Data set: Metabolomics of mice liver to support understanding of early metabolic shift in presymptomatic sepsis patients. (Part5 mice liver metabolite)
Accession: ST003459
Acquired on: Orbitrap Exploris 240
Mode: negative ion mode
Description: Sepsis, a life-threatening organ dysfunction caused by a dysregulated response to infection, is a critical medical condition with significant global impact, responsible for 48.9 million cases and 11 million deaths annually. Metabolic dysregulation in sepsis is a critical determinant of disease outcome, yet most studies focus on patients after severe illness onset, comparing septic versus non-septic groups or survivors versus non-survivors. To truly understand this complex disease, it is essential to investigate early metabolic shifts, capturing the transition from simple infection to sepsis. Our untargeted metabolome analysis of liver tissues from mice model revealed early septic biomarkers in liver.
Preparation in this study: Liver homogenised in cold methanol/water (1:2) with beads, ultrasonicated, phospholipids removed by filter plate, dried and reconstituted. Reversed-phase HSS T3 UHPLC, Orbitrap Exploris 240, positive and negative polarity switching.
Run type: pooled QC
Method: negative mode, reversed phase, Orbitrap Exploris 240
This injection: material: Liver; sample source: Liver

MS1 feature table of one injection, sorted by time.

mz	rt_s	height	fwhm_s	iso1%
484.163	566	5.3e4	9	-
502.134	566	4.9e4	5	-
251.915	566	4.2e4	38	-
539.102	567	9.9e4	6	-
410.162	567	9.2e4	8	-
512.118	567	4.1e4	5	-
666.060	568	4.8e4	5	-
274.960	568	3.8e4	47	-
529.147	568	4.7e4	8	-
573.332	569	2.2e5	4	21
102.934	570	8.3e4	10	-
738.767	570	5.6e4	88	-
468.816	570	4.3e4	16	-
238.858	570	3.9e4	10	-
462.878	571	9.8e4	78	-
176.949	571	3.8e4	19	-
610.810	572	5.8e4	105	-
250.884	572	3.9e4	38	-
617.358	572	1.3e5	4	-
146.884	574	4.3e4	11	-
544.818	574	4.7e4	44	-
160.893	574	4.1e4	23	-
617.767	574	3.8e4	9	-
661.384	575	8.5e4	4	-
223.901	576	1.2e5	30	-
539.102	576	4.4e4	3	-
219.951	576	1.0e5	14	-
102.933	576	7.2e4	4	-
175.962	576	5.7e4	14	-
285.853	576	3.9e4	22	-
384.874	576	3.8e4	9	-
517.779	576	3.7e4	7	-
705.410	577	5.0e4	3	-
407.879	578	4.1e4	5	-
349.867	579	4.6e4	13	-
294.880	579	4.4e4	131	-
384.935	579	5.1e4	132	-
393.894	579	5.0e4	45	-
324.835	579	4.7e4	289	-
289.895	580	4.7e4	82	-
219.951	582	9.9e4	8	-
124.891	582	4.7e4	46	-
158.939	582	4.6e4	86	-
171.947	582	4.2e4	17	-
131.944	582	4.2e4	23	-
426.829	582	4.1e4	41	-
330.899	582	3.8e4	35	-
325.907	582	4.2e4	9	-
754.740	583	5.4e4	64	-
84.991	583	4.1e4	15	-
308.864	583	4.0e4	31	-
744.784	583	3.8e4	10	-
339.807	584	5.2e4	61	-
318.798	584	4.3e4	58	-
238.858	584	3.9e4	37	-
219.951	585	1.0e5	7	-
357.922	585	5.0e4	131	-
248.922	585	3.9e4	13	-
102.934	586	7.2e4	9	-
132.923	586	3.9e4	43	-
274.859	587	5.3e4	95	-
519.778	587	3.8e4	37	-
102.933	589	6.7e4	5	-
353.213	590	5.2e4	3	-
219.951	591	1.1e5	13	-
175.962	591	8.4e4	11	-
188.888	591	4.3e4	16	-
184.890	591	3.8e4	10	-
102.934	592	7.1e4	5	-
384.874	593	4.2e4	14	-
223.901	593	1.3e5	23	-
348.839	593	3.8e4	10	-
766.696	593	3.8e4	15	-
454.135	593	3.8e4	13	-
216.870	594	4.4e4	47	-
576.862	594	4.1e4	41	-
244.884	595	3.8e4	22	-
464.803	595	4.0e4	26	-
187.889	595	4.0e4	38	-
165.844	596	5.3e4	115	-
530.792	596	4.3e4	5	-
617.767	596	3.7e4	6	-
155.897	597	5.3e4	28	-
591.762	597	4.5e4	12	-
451.808	597	3.9e4	9	-
624.707	598	4.4e4	27	-
612.331	599	2.0e5	5	45
278.890	599	5.0e4	94	-
596.010	599	2.0e5	4	49
102.934	599	8.1e4	7	-
485.130	600	4.7e4	8	-
407.187	601	1.0e5	8	-
165.894	601	4.1e4	11	-
464.164	601	4.1e4	7	-
553.117	601	3.9e4	3	-
89.941	601	3.9e4	36	-
200.859	601	9.3e4	2	-
224.909	601	4.9e4	43	-
588.331	602	2.1e5	5	33
349.867	602	5.1e4	18	-
164.836	603	6.6e4	28	-
632.318	603	5.2e4	4	-
475.175	603	4.9e4	9	-
328.098	603	2.7e5	4	24
341.076	603	8.5e4	4	-
500.279	603	7.0e4	4	-
188.888	603	3.8e4	12	-
390.098	604	5.1e4	3	-
102.934	605	8.6e4	4	-
195.874	605	8.5e4	80	-
219.951	605	8.8e4	9	-
624.755	605	4.1e4	161	-
233.890	605	3.9e4	18	-
209.919	607	4.3e4	5	-
598.854	607	5.0e4	91	-
325.906	607	4.4e4	23	-
468.816	608	3.9e4	40	-
102.933	608	7.7e4	5	-
464.803	608	4.6e4	17	-
538.801	608	4.2e4	20	-
294.954	609	5.1e4	47	-
414.851	609	3.9e4	46	-
231.871	610	4.8e4	63	-
172.894	610	4.1e4	18	-
256.867	610	3.9e4	30	-
507.875	610	4.2e4	8	-
539.825	610	3.9e4	7	-
200.859	611	8.6e4	3	-
198.932	611	4.5e4	96	-
390.872	612	4.4e4	42	-
342.854	612	4.1e4	32	-
527.808	612	3.8e4	6	-
274.960	614	4.5e4	22	-
320.834	614	3.7e4	26	-
219.951	614	1.1e5	11	-
102.934	618	8.5e4	11	-
191.932	618	5.2e4	25	-
299.259	618	4.8e4	5	-
182.902	618	3.9e4	63	-
474.781	618	4.7e4	52	-
452.923	618	4.5e4	40	-
667.704	618	4.1e4	6	-
102.934	620	8.3e4	11	-
157.863	620	4.6e4	11	-
181.907	622	4.3e4	67	-
262.858	622	4.3e4	18	-
654.805	623	4.4e4	7	-
489.826	624	5.1e4	40	-
669.750	624	4.4e4	17	-
172.894	624	4.1e4	16	-
458.862	624	4.7e4	155	-
200.859	626	2.6e5	5	-
99.926	626	2.6e5	3	-
212.911	626	1.8e5	3	-
488.828	626	1.6e5	9	-
134.895	626	1.5e5	3	-
241.914	626	1.4e5	5	-
183.856	626	1.2e5	3	-
235.827	626	1.1e5	2	-
83.931	626	1.1e5	3	-
121.905	626	9.6e4	8	-
312.836	626	7.4e4	8	-
142.929	626	6.1e4	8	-
500.785	626	5.4e4	5	-
561.865	626	5.3e4	11	-
132.923	626	5.1e4	34	-
86.947	626	4.6e4	5	-
178.961	626	4.4e4	8	-
173.876	626	3.9e4	6	-
397.138	626	3.8e4	11	-
482.811	626	3.8e4	7	-
425.258	626	2.1e5	5	26
219.951	626	1.2e5	22	-
338.874	626	1.1e5	3	-
318.798	628	4.0e4	41	-
102.934	630	6.9e4	8	-
365.884	630	4.2e4	23	-
748.724	630	4.0e4	17	-
464.803	630	3.9e4	14	-
535.807	630	3.8e4	8	-
576.863	632	4.5e4	45	-
170.833	632	3.8e4	10	-
530.867	633	5.8e4	98	-
353.849	634	5.8e4	38	-
469.284	635	1.6e5	5	22
124.891	635	4.1e4	32	-
384.874	635	3.9e4	5	-
206.855	636	5.1e4	24	-
174.952	636	3.9e4	31	-
496.790	637	5.0e4	15	-
219.951	638	1.1e5	7	-
454.135	638	3.8e4	5	-
426.829	638	3.8e4	13	-
654.806	640	3.7e4	9	-
174.926	641	6.3e4	33	-
115.921	642	2.1e5	5	-
241.914	642	9.0e4	4	-
127.942	642	6.7e4	9	-
216.870	642	4.7e4	104	-
271.874	642	4.5e4	61	-
